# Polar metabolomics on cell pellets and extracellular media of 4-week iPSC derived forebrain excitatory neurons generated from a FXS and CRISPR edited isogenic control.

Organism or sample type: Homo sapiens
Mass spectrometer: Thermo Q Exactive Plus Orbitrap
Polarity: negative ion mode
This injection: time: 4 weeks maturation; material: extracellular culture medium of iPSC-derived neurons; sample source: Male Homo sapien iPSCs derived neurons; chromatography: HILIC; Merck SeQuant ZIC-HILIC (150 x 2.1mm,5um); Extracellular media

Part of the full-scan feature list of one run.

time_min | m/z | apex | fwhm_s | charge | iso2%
8.45 | 104.034 | 5.9e6 | 4 | - | -
8.49 | 104.034 | 2.1e7 | 4 | - | -
8.52 | 106.040 | 2.1e7 | 24 | - | -
8.52 | 91.029 | 3.6e6 | 16 | - | -
8.52 | 136.051 | 2.2e6 | 19 | - | -
8.54 | 278.001 | 1.0e6 | 16 | - | -
8.56 | 104.034 | 2.5e7 | 6 | 1 | -
8.56 | 231.060 | 3.1e6 | 13 | 1 | -
8.56 | 74.023 | 2.9e6 | 13 | - | -
8.56 | 281.087 | 1.5e6 | 16 | 1 | -
8.56 | 146.045 | 7.8e5 | 10 | - | -
8.59 | 151.062 | 1.3e6 | 10 | - | -
8.61 | 107.035 | 1.1e7 | 39 | 1 | -
8.64 | 174.040 | 2.0e7 | 11 | 1 | -
8.64 | 130.050 | 1.3e6 | 11 | - | -
8.68 | 91.029 | 2.3e6 | 6 | - | -
8.68 | 136.043 | 7.9e5 | 6 | - | -
8.78 | 91.029 | 2.1e6 | 12 | - | -
8.83 | 94.979 | 6.0e6 | 115 | - | -
8.95 | 294.084 | 6.1e6 | 10 | 1 | 4
8.97 | 91.029 | 2.4e6 | 6 | - | -
9.00 | 106.040 | 1.4e7 | 13 | - | -
9.07 | 172.957 | 2.0e6 | 27 | - | -
9.12 | 91.029 | 2.2e6 | 9 | - | -
9.12 | 113.023 | 9.2e5 | 7 | - | -
9.19 | 106.040 | 1.6e7 | 9 | - | -
9.19 | 136.051 | 1.6e6 | 40 | - | -
9.19 | 121.040 | 9.6e5 | 40 | - | -
9.21 | 112.039 | 1.2e6 | 26 | 1 | -
9.21 | 321.094 | 1.2e6 | 9 | 1 | 2
9.21 | 93.008 | 8.1e5 | 14 | - | -
9.24 | 101.023 | 1.0e6 | 10 | - | -
9.26 | 106.040 | 1.7e7 | 16 | - | -
9.26 | 133.013 | 9.8e5 | 12 | - | -
9.31 | 103.002 | 1.2e6 | 10 | - | -
9.38 | 175.024 | 2.0e6 | 13 | - | -
9.40 | 395.064 | 1.3e7 | 20 | 1 | 3
9.40 | 387.079 | 3.4e6 | 23 | 1 | -
9.40 | 91.029 | 1.9e6 | 10 | - | -
9.40 | 81.044 | 9.9e5 | 24 | - | -
9.43 | 193.035 | 9.0e7 | 24 | 1 | 1
9.43 | 409.060 | 5.8e6 | 24 | 1 | -
9.43 | 113.023 | 5.1e6 | 24 | 1 | -
9.43 | 103.002 | 1.4e6 | 11 | - | -
9.45 | 101.023 | 1.2e6 | 16 | - | -
9.48 | 107.035 | 9.5e6 | 9 | - | -
9.48 | 133.051 | 1.7e6 | 14 | 1 | -
9.48 | 90.008 | 1.5e6 | 10 | - | -
9.48 | 136.051 | 1.5e6 | 11 | - | -
9.48 | 93.008 | 1.1e6 | 10 | - | -
9.48 | 172.062 | 9.8e5 | 9 | - | -
9.48 | 144.056 | 9.4e5 | 7 | - | -
9.48 | 202.073 | 8.4e5 | 10 | - | -
9.48 | 119.024 | 7.9e5 | 10 | - | -
9.48 | 394.068 | 3.2e6 | 20 | - | -
9.50 | 85.028 | 8.1e5 | 24 | - | -
9.57 | 133.013 | 3.1e6 | 19 | 1 | 2
9.57 | 78.958 | 7.9e5 | 7 | - | -
9.60 | 179.055 | 1.6e6 | 14 | 1 | -
9.60 | 280.068 | 1.3e6 | 11 | 1 | 2
9.60 | 312.995 | 1.0e6 | 10 | - | -
9.67 | 106.040 | 9.8e6 | 6 | - | -
9.76 | 78.958 | 1.5e6 | 46 | - | -
9.79 | 96.968 | 3.2e6 | 45 | - | -
10.00 | 132.056 | 4.1e6 | 35 | - | -
10.00 | 91.029 | 3.1e6 | 39 | - | -
10.00 | 131.035 | 2.9e6 | 24 | 1 | -
10.00 | 120.056 | 1.9e6 | 35 | - | -
10.00 | 136.051 | 1.8e6 | 33 | 1 | -
10.00 | 130.040 | 1.8e6 | 24 | 1 | 12
10.00 | 121.040 | 1.2e6 | 55 | - | -
10.00 | 123.055 | 1.1e6 | 69 | - | -
10.00 | 160.051 | 8.6e5 | 23 | - | -
10.24 | 440.133 | 1.7e6 | 12 | 1 | 3
10.29 | 83.024 | 4.7e6 | 19 | 1 | -
10.29 | 114.055 | 2.0e6 | 32 | - | -
10.29 | 81.044 | 1.3e6 | 46 | - | -
10.34 | 172.957 | 9.3e5 | 38 | - | -
10.44 | 91.029 | 2.8e6 | 12 | - | -
10.44 | 105.045 | 1.6e6 | 29 | - | -
10.44 | 321.131 | 9.2e5 | 13 | 1 | -
10.54 | 254.991 | 1.2e7 | 14 | 1 | -
10.54 | 332.969 | 1.9e6 | 13 | 1 | -
10.60 | 91.029 | 1.1e6 | 9 | - | -
10.60 | 88.987 | 1.0e6 | 10 | - | -
10.63 | 96.959 | 4.3e6 | 4 | - | -
10.68 | 352.959 | 2.3e6 | 7 | 1 | 4
10.75 | 132.056 | 1.5e6 | 6 | - | -
10.77 | 194.927 | 2.3e7 | 12 | 1 | 9
10.77 | 94.979 | 4.5e6 | 6 | - | -
10.80 | 96.959 | 8.9e7 | 9 | 1 | 5
10.80 | 174.937 | 1.6e6 | 16 | - | -
10.82 | 216.909 | 2.5e6 | 17 | - | -
10.87 | 83.024 | 2.2e6 | 4 | 1 | -
10.87 | 91.029 | 1.5e6 | 13 | - | -
10.94 | 191.019 | 9.8e6 | 9 | 1 | 1
10.94 | 111.008 | 9.6e5 | 9 | 1 | -
10.99 | 96.968 | 9.2e5 | 105 | - | -
11.01 | 91.029 | 1.3e6 | 4 | - | -
11.01 | 136.051 | 7.9e5 | 16 | - | -
11.04 | 94.979 | 4.7e6 | 16 | - | -
11.14 | 94.979 | 4.8e6 | 15 | - | -
11.14 | 91.029 | 1.2e6 | 7 | - | -
11.26 | 263.125 | 8.6e5 | 42 | - | -
11.28 | 106.040 | 8.2e6 | 25 | - | -
11.28 | 107.035 | 3.8e6 | 25 | 1 | -
11.28 | 132.056 | 2.1e6 | 26 | 1 | -
11.28 | 131.035 | 1.1e6 | 13 | 1 | -
11.28 | 136.051 | 9.7e5 | 9 | 1 | -
11.28 | 163.062 | 8.4e5 | 25 | 1 | 5
11.28 | 121.051 | 8.2e5 | 28 | - | -
11.31 | 118.040 | 8.9e5 | 15 | 1 | -
11.33 | 91.029 | 1.5e6 | 15 | 1 | -
11.40 | 94.979 | 4.8e6 | 9 | - | -
11.40 | 83.024 | 2.2e6 | 26 | - | -
11.55 | 91.029 | 1.2e6 | 31 | - | -
11.55 | 136.051 | 8.3e5 | 12 | - | -
11.69 | 94.979 | 4.8e6 | 7 | - | -
11.91 | 94.979 | 4.7e6 | 6 | - | -
12.01 | 94.979 | 4.5e6 | 6 | - | -
12.10 | 91.029 | 9.9e5 | 13 | 1 | -
12.13 | 94.979 | 4.6e6 | 7 | - | -
12.20 | 91.029 | 9.5e5 | 20 | - | -
12.23 | 94.979 | 4.7e6 | 6 | - | -
12.35 | 94.979 | 5.3e6 | 9 | - | -
12.54 | 145.097 | 1.3e7 | 17 | 1 | -
12.54 | 154.061 | 1.5e6 | 59 | 1 | -
12.54 | 194.905 | 9.5e5 | 40 | - | -
12.56 | 313.186 | 8.2e5 | 22 | 1 | -
12.81 | 106.040 | 7.8e6 | 19 | 1 | 2
12.81 | 107.035 | 3.7e6 | 17 | 1 | -
12.81 | 109.040 | 2.7e6 | 25 | - | -
12.81 | 132.056 | 1.9e6 | 20 | 1 | 3
12.81 | 145.051 | 1.8e6 | 17 | 1 | 6
12.81 | 91.029 | 1.4e6 | 19 | 1 | -
12.81 | 131.035 | 1.2e6 | 17 | 1 | 28
12.81 | 122.035 | 1.1e6 | 19 | 1 | -
12.81 | 148.051 | 1.1e6 | 20 | 1 | -
12.81 | 136.051 | 9.6e5 | 10 | 1 | -
12.81 | 134.035 | 9.3e5 | 17 | 1 | -
12.81 | 92.024 | 8.4e5 | 19 | - | -
12.81 | 163.062 | 8.3e5 | 20 | 1 | -
12.81 | 121.051 | 8.1e5 | 20 | - | -
12.81 | 130.040 | 8.1e5 | 20 | 1 | 11
12.81 | 120.056 | 8.0e5 | 22 | 1 | -
12.81 | 157.051 | 7.8e5 | 19 | 1 | -
12.83 | 118.040 | 8.5e5 | 20 | 1 | -
12.95 | 172.957 | 2.0e6 | 287 | - | -
13.05 | 131.081 | 2.1e6 | 22 | 1 | -
13.05 | 91.029 | 1.3e6 | 39 | - | -
13.05 | 369.198 | 9.9e5 | 15 | 1 | 1
13.07 | 173.104 | 9.6e6 | 23 | 1 | -
13.09 | 195.086 | 9.3e5 | 27 | - | -
13.26 | 94.979 | 5.5e6 | 6 | - | -
13.43 | 94.979 | 5.0e6 | 4 | - | -
13.53 | 106.040 | 6.0e6 | 23 | - | -
13.53 | 136.051 | 7.9e5 | 16 | 1 | -
13.60 | 94.979 | 5.2e6 | 15 | - | -
13.82 | 107.035 | 1.4e6 | 6 | - | -
14.04 | 94.979 | 5.2e6 | 6 | - | -
14.18 | 94.979 | 5.1e6 | 4 | - | -
14.26 | 94.979 | 5.2e6 | 7 | - | -
14.28 | 91.029 | 1.0e6 | 19 | - | -
14.40 | 94.979 | 5.1e6 | 6 | - | -
14.43 | 91.029 | 8.9e5 | 9 | - | -
14.59 | 91.029 | 1.0e6 | 13 | - | -
14.93 | 94.979 | 5.0e6 | 13 | - | -
14.93 | 91.029 | 8.2e5 | 12 | - | -
15.06 | 94.979 | 5.0e6 | 7 | - | -
15.08 | 91.029 | 1.1e6 | 6 | - | -
15.23 | 94.979 | 4.9e6 | 52 | - | -
15.27 | 106.040 | 1.2e7 | 7 | - | -
15.27 | 130.040 | 1.1e6 | 6 | - | -
15.35 | 83.024 | 6.1e6 | 10 | 1 | -
15.35 | 92.024 | 2.6e6 | 10 | - | -
15.35 | 108.019 | 2.0e6 | 7 | - | -
15.35 | 82.028 | 2.0e6 | 12 | - | -
15.35 | 124.050 | 1.8e6 | 10 | - | -
15.35 | 95.024 | 1.6e6 | 10 | - | -
15.35 | 123.055 | 1.6e6 | 10 | - | -
15.35 | 125.035 | 1.5e6 | 7 | - | -
15.35 | 149.046 | 1.5e6 | 9 | - | -
15.35 | 99.019 | 1.2e6 | 10 | - | -
15.35 | 82.040 | 1.2e6 | 12 | - | -
15.35 | 111.019 | 1.2e6 | 10 | - | -
15.35 | 81.044 | 1.1e6 | 7 | - | -
15.35 | 97.039 | 9.5e5 | 12 | - | -
15.35 | 166.061 | 9.2e5 | 7 | - | -
15.35 | 94.003 | 9.2e5 | 6 | - | -
15.37 | 107.035 | 1.3e7 | 7 | 1 | -
15.37 | 109.040 | 8.6e6 | 10 | 1 | -
15.37 | 145.051 | 6.8e6 | 7 | 1 | 5
15.37 | 132.056 | 5.5e6 | 9 | 1 | 3
15.37 | 122.035 | 5.2e6 | 7 | 1 | -
15.37 | 131.035 | 4.7e6 | 7 | 1 | 28
15.37 | 148.051 | 4.5e6 | 7 | 1 | -
15.37 | 91.029 | 4.4e6 | 10 | 1 | -
15.37 | 134.035 | 4.1e6 | 7 | 1 | -
15.37 | 136.051 | 3.7e6 | 7 | 1 | -
15.37 | 163.062 | 3.1e6 | 7 | 1 | 6
15.37 | 118.040 | 3.0e6 | 7 | 1 | -
15.37 | 130.040 | 2.8e6 | 7 | 1 | 10
15.37 | 120.056 | 2.7e6 | 7 | - | -
15.37 | 157.051 | 2.7e6 | 7 | 1 | -
15.37 | 107.024 | 2.5e6 | 7 | - | -
15.37 | 105.045 | 2.5e6 | 9 | 1 | 61
15.37 | 159.067 | 2.4e6 | 7 | 1 | -
15.37 | 175.062 | 2.4e6 | 7 | 1 | -
15.37 | 121.051 | 2.4e6 | 9 | - | -
15.37 | 171.067 | 2.4e6 | 7 | 1 | -
15.37 | 133.051 | 2.3e6 | 9 | 1 | -
15.37 | 121.040 | 2.3e6 | 10 | 1 | 13
15.37 | 90.008 | 2.3e6 | 7 | - | -
15.37 | 93.008 | 2.2e6 | 7 | - | -
15.37 | 150.066 | 2.0e6 | 7 | - | -
15.37 | 147.067 | 1.8e6 | 7 | 1 | 10
15.37 | 162.066 | 1.8e6 | 7 | 1 | 12
15.37 | 189.078 | 1.7e6 | 7 | - | -
15.37 | 187.062 | 1.7e6 | 7 | - | -
15.37 | 160.051 | 1.7e6 | 7 | - | -
15.37 | 119.024 | 1.7e6 | 7 | - | -
15.37 | 137.035 | 1.6e6 | 7 | - | -
15.37 | 161.046 | 1.6e6 | 7 | - | -
15.37 | 110.035 | 1.5e6 | 10 | - | -
15.37 | 173.046 | 1.5e6 | 7 | - | -
15.37 | 146.035 | 1.5e6 | 7 | - | -
15.37 | 186.078 | 1.5e6 | 7 | 1 | 14
15.37 | 202.073 | 1.5e6 | 7 | - | -
15.37 | 164.046 | 1.4e6 | 7 | - | -
15.37 | 177.077 | 1.3e6 | 7 | - | -
15.37 | 116.024 | 1.2e6 | 7 | - | -
15.37 | 172.062 | 1.2e6 | 7 | - | -
15.37 | 144.056 | 1.1e6 | 7 | - | -
15.37 | 152.046 | 1.1e6 | 7 | - | -
15.37 | 150.030 | 1.1e6 | 7 | - | -
15.37 | 117.020 | 1.1e6 | 6 | - | -
15.37 | 178.061 | 1.1e6 | 7 | - | -
15.37 | 216.089 | 1.1e6 | 7 | - | -
15.37 | 214.073 | 1.0e6 | 7 | - | -
15.37 | 191.057 | 9.7e5 | 7 | - | -
15.37 | 120.019 | 9.6e5 | 7 | - | -
15.37 | 123.019 | 9.6e5 | 7 | - | -
15.37 | 198.078 | 9.5e5 | 7 | - | -
15.37 | 201.078 | 9.4e5 | 7 | - | -
15.37 | 135.055 | 9.4e5 | 7 | - | -
15.37 | 146.071 | 9.2e5 | 7 | - | -
15.37 | 139.050 | 9.2e5 | 7 | - | -
15.37 | 188.057 | 9.0e5 | 7 | - | -
15.37 | 205.073 | 9.0e5 | 7 | - | -
15.37 | 138.030 | 8.9e5 | 7 | - | -
15.37 | 184.062 | 8.8e5 | 7 | - | -
15.37 | 176.046 | 8.7e5 | 7 | - | -
15.37 | 158.046 | 8.6e5 | 7 | - | -
15.37 | 190.073 | 8.4e5 | 7 | - | -
15.37 | 173.082 | 8.3e5 | 7 | - | -
15.37 | 147.030 | 8.2e5 | 7 | - | -
15.37 | 135.030 | 8.0e5 | 7 | - | -
15.37 | 174.066 | 8.0e5 | 7 | - | -
15.37 | 94.029 | 8.0e5 | 10 | - | -
15.37 | 159.030 | 7.8e5 | 7 | - | -
15.49 | 106.040 | 1.1e7 | 9 | - | -
15.49 | 136.051 | 1.6e6 | 7 | - | -
15.54 | 91.029 | 2.1e6 | 10 | - | -
15.64 | 131.035 | 2.2e6 | 7 | - | -
15.66 | 91.029 | 1.9e6 | 17 | - | -
15.66 | 136.051 | 1.5e6 | 7 | - | -
16.10 | 107.035 | 5.5e6 | 10 | 1 | -
16.10 | 145.051 | 2.3e6 | 10 | 1 | -
16.10 | 122.035 | 2.0e6 | 9 | - | -
16.10 | 91.029 | 1.7e6 | 9 | - | -
16.10 | 118.040 | 1.3e6 | 9 | - | -
16.10 | 157.051 | 1.1e6 | 10 | - | -
16.10 | 130.040 | 1.0e6 | 10 | - | -
16.10 | 171.067 | 9.5e5 | 10 | - | -
16.12 | 131.035 | 2.0e6 | 9 | - | -
16.12 | 133.051 | 1.1e6 | 10 | - | -
16.12 | 90.008 | 9.0e5 | 9 | - | -
16.29 | 194.905 | 2.7e6 | 33 | - | -
16.31 | 94.979 | 4.4e6 | 6 | - | -
16.39 | 106.040 | 1.6e7 | 6 | 1 | 2
16.39 | 107.035 | 7.5e6 | 6 | 1 | -
16.39 | 83.024 | 6.4e6 | 6 | 1 | -
16.39 | 109.039 | 6.4e6 | 6 | 1 | -
16.39 | 145.051 | 3.8e6 | 6 | 1 | 5
16.39 | 122.035 | 3.3e6 | 6 | 1 | -
16.39 | 91.029 | 3.1e6 | 6 | 1 | -
16.39 | 148.051 | 2.9e6 | 6 | 1 | -
16.39 | 136.051 | 2.6e6 | 6 | - | -
16.39 | 131.035 | 2.5e6 | 6 | 1 | 26
16.39 | 134.035 | 2.3e6 | 6 | 1 | -
16.39 | 92.024 | 2.3e6 | 6 | - | -
16.39 | 82.028 | 2.2e6 | 6 | - | -
16.39 | 107.024 | 1.9e6 | 6 | - | -
16.39 | 163.062 | 1.8e6 | 6 | 1 | -
16.39 | 108.019 | 1.7e6 | 6 | - | -
16.39 | 121.051 | 1.5e6 | 6 | - | -
16.39 | 118.040 | 1.4e6 | 10 | 1 | -
16.39 | 157.051 | 1.4e6 | 6 | 1 | -
16.39 | 95.024 | 1.4e6 | 6 | - | -
16.39 | 105.045 | 1.4e6 | 10 | 1 | 59
16.39 | 175.062 | 1.4e6 | 6 | 1 | -
16.39 | 124.050 | 1.4e6 | 6 | - | -
16.39 | 110.035 | 1.3e6 | 6 | - | -
16.39 | 93.008 | 1.3e6 | 6 | - | -
16.39 | 125.034 | 1.3e6 | 6 | - | -
16.39 | 150.066 | 1.3e6 | 6 | - | -
16.39 | 130.040 | 1.3e6 | 10 | - | -
16.39 | 133.051 | 1.3e6 | 6 | - | -
16.39 | 159.067 | 1.2e6 | 6 | - | -
16.39 | 90.008 | 1.2e6 | 6 | - | -
16.39 | 171.067 | 1.1e6 | 10 | - | -
16.39 | 137.035 | 1.1e6 | 6 | - | -
16.39 | 162.066 | 1.1e6 | 6 | - | -
16.39 | 149.046 | 1.1e6 | 6 | - | -
16.39 | 111.019 | 1.0e6 | 6 | - | -
16.39 | 119.024 | 9.9e5 | 6 | - | -
16.39 | 94.003 | 9.5e5 | 4 | - | -
16.39 | 97.039 | 9.4e5 | 6 | - | -
16.39 | 189.077 | 9.2e5 | 6 | - | -
16.39 | 147.067 | 8.7e5 | 10 | - | -
16.39 | 186.078 | 8.5e5 | 6 | - | -
16.39 | 160.051 | 8.2e5 | 10 | - | -
16.39 | 164.046 | 8.1e5 | 6 | - | -
16.39 | 152.046 | 8.1e5 | 6 | - | -
16.39 | 161.046 | 8.0e5 | 6 | - | -
16.39 | 146.035 | 8.0e5 | 6 | - | -
16.39 | 187.062 | 7.8e5 | 10 | - | -
